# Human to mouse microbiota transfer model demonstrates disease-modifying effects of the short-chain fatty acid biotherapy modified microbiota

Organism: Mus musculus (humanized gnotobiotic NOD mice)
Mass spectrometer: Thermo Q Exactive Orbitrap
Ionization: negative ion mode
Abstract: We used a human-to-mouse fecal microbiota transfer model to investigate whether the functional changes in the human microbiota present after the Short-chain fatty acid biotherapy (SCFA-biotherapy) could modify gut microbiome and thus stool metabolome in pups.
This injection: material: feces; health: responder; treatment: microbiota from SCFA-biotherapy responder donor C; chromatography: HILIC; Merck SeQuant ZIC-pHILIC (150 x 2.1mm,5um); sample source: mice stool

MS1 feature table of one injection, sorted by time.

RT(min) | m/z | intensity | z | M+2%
19.83 | 237.007 | 4.0e5 | 1 | -
19.84 | 298.024 | 5.5e5 | 1 | -
19.87 | 320.978 | 8.9e5 | 1 | -
19.87 | 204.999 | 6.3e5 | 1 | -
19.87 | 227.020 | 3.5e5 | 1 | -
19.98 | 234.992 | 3.2e5 | 1 | -
20.05 | 515.327 | 2.4e5 | - | -
20.11 | 288.036 | 2.3e6 | 1 | 2
20.14 | 96.970 | 6.9e5 | - | -
20.16 | 184.976 | 4.3e5 | - | -
20.22 | 274.990 | 2.9e5 | 1 | 9
20.27 | 320.062 | 2.8e5 | 1 | -
20.30 | 261.007 | 2.5e6 | 1 | 5
20.30 | 265.997 | 3.7e5 | - | -
20.32 | 231.992 | 3.3e5 | 1 | -
20.33 | 96.970 | 6.8e5 | - | -
20.36 | 192.043 | 2.4e5 | 2 | -
20.43 | 307.151 | 7.0e5 | - | -
20.44 | 424.230 | 4.2e5 | 1 | -
20.50 | 334.035 | 4.0e5 | 1 | -
20.54 | 209.009 | 2.5e5 | - | -
20.55 | 397.103 | 6.0e5 | 1 | 6
20.57 | 96.970 | 6.2e5 | - | -
20.69 | 236.971 | 3.4e5 | 1 | -
20.73 | 197.009 | 2.7e5 | - | -
20.74 | 479.199 | 2.5e5 | 1 | -
20.77 | 399.236 | 5.5e5 | 1 | 4
20.80 | 241.002 | 2.6e5 | - | -
20.82 | 245.012 | 6.2e5 | 1 | 6
20.82 | 96.970 | 6.0e5 | - | -
20.82 | 409.220 | 2.8e5 | - | -
20.88 | 344.182 | 5.1e5 | 1 | -
20.90 | 359.077 | 2.7e5 | 1 | -
20.95 | 429.247 | 2.8e5 | - | -
20.96 | 351.203 | 3.7e5 | 1 | -
21.06 | 398.193 | 2.4e5 | - | -
21.07 | 326.172 | 3.9e5 | - | -
21.09 | 514.324 | 8.6e5 | - | -
21.09 | 327.203 | 5.7e5 | 1 | -
21.10 | 427.230 | 3.4e5 | 1 | -
21.14 | 196.976 | 2.6e5 | - | -
21.15 | 416.204 | 2.6e5 | 1 | -
21.21 | 96.970 | 5.0e5 | - | -
21.29 | 96.970 | 5.2e5 | - | -
21.31 | 161.093 | 2.7e5 | - | -
21.34 | 432.198 | 1.1e6 | 1 | 5
21.34 | 342.167 | 6.4e5 | 1 | -
21.45 | 131.082 | 3.8e5 | 1 | -
21.50 | 287.136 | 3.2e5 | 1 | -
21.53 | 339.130 | 2.3e5 | - | -
21.55 | 227.115 | 2.6e5 | 1 | -
21.63 | 134.895 | 3.0e5 | - | -
21.70 | 116.928 | 1.3e6 | - | -
21.70 | 220.976 | 3.6e5 | 1 | -
21.77 | 194.906 | 4.4e5 | - | -
22.18 | 96.960 | 6.7e5 | - | -
22.20 | 219.066 | 4.0e5 | 1 | -
22.21 | 487.305 | 5.4e5 | 1 | 35
22.21 | 203.089 | 2.7e5 | - | -
22.28 | 96.970 | 7.6e5 | - | -
22.29 | 172.958 | 4.4e5 | - | -
22.53 | 96.970 | 6.5e5 | - | -
22.66 | 330.980 | 3.8e5 | - | -
22.71 | 164.986 | 2.6e5 | 2 | -
23.47 | 183.112 | 3.8e5 | - | -
23.50 | 131.082 | 4.0e5 | - | -
24.77 | 94.980 | 2.3e6 | - | -
26.31 | 190.919 | 3.6e5 | - | -
26.33 | 148.962 | 5.7e5 | - | -
26.49 | 134.961 | 5.2e5 | - | -
26.55 | 256.890 | 3.7e5 | - | -
26.57 | 164.939 | 3.6e5 | - | -
26.61 | 156.943 | 1.5e6 | - | -
26.97 | 222.915 | 5.2e5 | - | -
27.03 | 180.958 | 2.3e5 | - | -
27.08 | 146.966 | 9.4e5 | - | -
27.08 | 167.932 | 5.8e5 | - | -
27.09 | 100.004 | 3.0e5 | - | -
27.12 | 293.176 | 2.4e6 | 1 | 2
27.12 | 96.970 | 2.1e6 | - | -
27.12 | 98.967 | 8.2e5 | - | -
27.12 | 236.105 | 7.1e5 | 1 | -
27.12 | 114.019 | 3.4e5 | - | -
27.12 | 188.897 | 2.3e5 | - | -
27.14 | 208.934 | 1.2e6 | - | -
27.14 | 98.025 | 7.8e5 | 1 | -
27.14 | 113.036 | 6.8e5 | - | -
27.14 | 99.020 | 5.4e5 | - | -
27.14 | 111.020 | 5.0e5 | - | -
27.14 | 210.931 | 4.5e5 | - | -
27.14 | 152.046 | 3.4e5 | - | -
27.14 | 171.139 | 3.4e5 | 1 | -
27.14 | 96.009 | 3.1e5 | - | -
27.14 | 141.030 | 2.6e5 | - | -
27.14 | 112.004 | 2.6e5 | - | -
27.14 | 138.031 | 2.4e5 | - | -
27.14 | 129.030 | 2.3e5 | - | -
27.15 | 235.953 | 1.8e6 | - | -
27.15 | 334.896 | 1.0e6 | 1 | 50
27.15 | 258.916 | 1.0e6 | 1 | -
27.15 | 125.035 | 6.1e5 | - | -
27.15 | 313.931 | 5.2e5 | 1 | 9
27.15 | 166.984 | 4.0e5 | - | -
27.15 | 232.924 | 3.9e5 | - | -
27.15 | 286.912 | 3.4e5 | - | -
27.15 | 257.919 | 2.7e5 | - | -
27.15 | 150.938 | 2.6e5 | - | -
27.15 | 126.056 | 2.5e5 | - | -
27.17 | 172.958 | 1.5e6 | - | -
27.17 | 154.947 | 6.0e5 | - | -
27.17 | 254.882 | 6.0e5 | - | -
27.17 | 252.884 | 5.6e5 | - | -
27.17 | 121.029 | 4.2e5 | - | -
27.17 | 127.978 | 2.3e5 | - | -
27.19 | 95.980 | 1.4e6 | - | -
27.19 | 122.036 | 7.9e5 | - | -
27.19 | 107.025 | 4.7e5 | - | -
27.19 | 137.036 | 4.4e5 | - | -
27.19 | 108.020 | 4.3e5 | - | -
27.19 | 97.041 | 4.3e5 | - | -
27.19 | 140.046 | 4.0e5 | - | -
27.19 | 121.041 | 3.8e5 | - | -
27.19 | 127.051 | 3.6e5 | - | -
27.19 | 110.036 | 3.3e5 | - | -
27.19 | 113.072 | 3.2e5 | - | -
27.19 | 102.056 | 2.8e5 | - | -
27.19 | 115.051 | 2.5e5 | - | -
27.19 | 164.046 | 2.3e5 | - | -
27.20 | 92.025 | 4.2e5 | - | -
27.20 | 95.025 | 4.0e5 | - | -
27.20 | 134.973 | 3.1e5 | - | -
27.20 | 276.932 | 2.9e5 | - | -
27.22 | 96.985 | 2.7e5 | - | -
27.22 | 198.954 | 2.6e5 | - | -
27.22 | 172.970 | 2.3e5 | - | -
27.25 | 109.041 | 1.4e6 | - | -
27.25 | 136.051 | 1.0e6 | - | -
27.25 | 148.051 | 5.4e5 | 1 | -
27.25 | 134.036 | 4.8e5 | - | -
27.25 | 91.030 | 4.5e5 | - | -
27.25 | 111.056 | 2.9e5 | - | -
27.25 | 118.041 | 2.8e5 | - | -
27.25 | 115.040 | 2.5e5 | - | -
27.25 | 103.015 | 2.4e5 | - | -
27.26 | 138.067 | 2.3e5 | - | -
27.28 | 124.051 | 4.3e5 | - | -
27.28 | 150.067 | 3.7e5 | - | -
27.28 | 123.056 | 2.8e5 | - | -
27.31 | 199.170 | 1.6e6 | - | -
27.34 | 157.123 | 3.7e5 | - | -
27.37 | 145.052 | 4.8e5 | - | -
27.37 | 162.329 | 4.7e5 | 3 | -
27.37 | 120.057 | 3.6e5 | - | -
27.39 | 132.057 | 5.8e5 | - | -
27.39 | 163.062 | 4.1e5 | - | -
27.39 | 131.036 | 2.9e5 | - | -
27.39 | 162.067 | 2.6e5 | - | -
27.39 | 159.067 | 2.3e5 | - | -
27.40 | 307.004 | 4.1e5 | 2 | -
27.40 | 531.254 | 3.9e5 | 1 | -
27.40 | 115.076 | 3.5e5 | - | -
27.40 | 224.340 | 3.3e5 | - | -
27.42 | 204.333 | 1.4e6 | 3 | -
27.43 | 107.036 | 7.6e5 | - | -
27.43 | 94.993 | 4.4e5 | - | -
27.43 | 288.156 | 4.2e5 | - | -
27.43 | 175.062 | 3.2e5 | - | -
27.43 | 490.305 | 3.1e5 | - | -
27.43 | 490.873 | 3.0e5 | - | -
27.43 | 130.041 | 2.9e5 | - | -
27.43 | 133.052 | 2.7e5 | - | -
27.43 | 121.052 | 2.7e5 | - | -
27.43 | 189.078 | 2.5e5 | - | -
27.45 | 235.121 | 2.2e6 | - | -
27.45 | 221.154 | 2.1e6 | 1 | -
27.45 | 292.192 | 1.1e6 | 1 | -
27.45 | 276.197 | 4.2e5 | - | -
27.45 | 246.150 | 4.1e5 | - | -
27.45 | 533.252 | 3.6e5 | - | -
27.45 | 713.473 | 3.4e5 | - | -
27.45 | 267.025 | 2.6e5 | - | -
27.45 | 206.047 | 2.6e5 | - | -
27.46 | 253.010 | 2.7e6 | 2 | -
27.46 | 235.170 | 1.0e6 | - | -
27.46 | 495.322 | 5.8e5 | 1 | -
27.46 | 220.147 | 5.6e5 | - | -
27.46 | 233.154 | 4.2e5 | - | -
27.46 | 269.248 | 2.6e5 | - | -
27.46 | 309.174 | 2.4e5 | - | -
27.48 | 381.203 | 5.6e5 | 1 | -
27.48 | 507.027 | 3.3e5 | - | -
27.48 | 133.066 | 2.7e5 | - | -
27.49 | 473.310 | 6.4e5 | 1 | -
27.49 | 265.148 | 5.6e5 | - | -
27.49 | 236.126 | 3.4e5 | - | -
27.49 | 261.137 | 3.3e5 | - | -
27.51 | 237.124 | 7.4e5 | - | -
27.51 | 250.145 | 4.4e5 | - | -
27.51 | 761.476 | 4.3e5 | - | -
27.51 | 103.040 | 3.1e5 | - | -
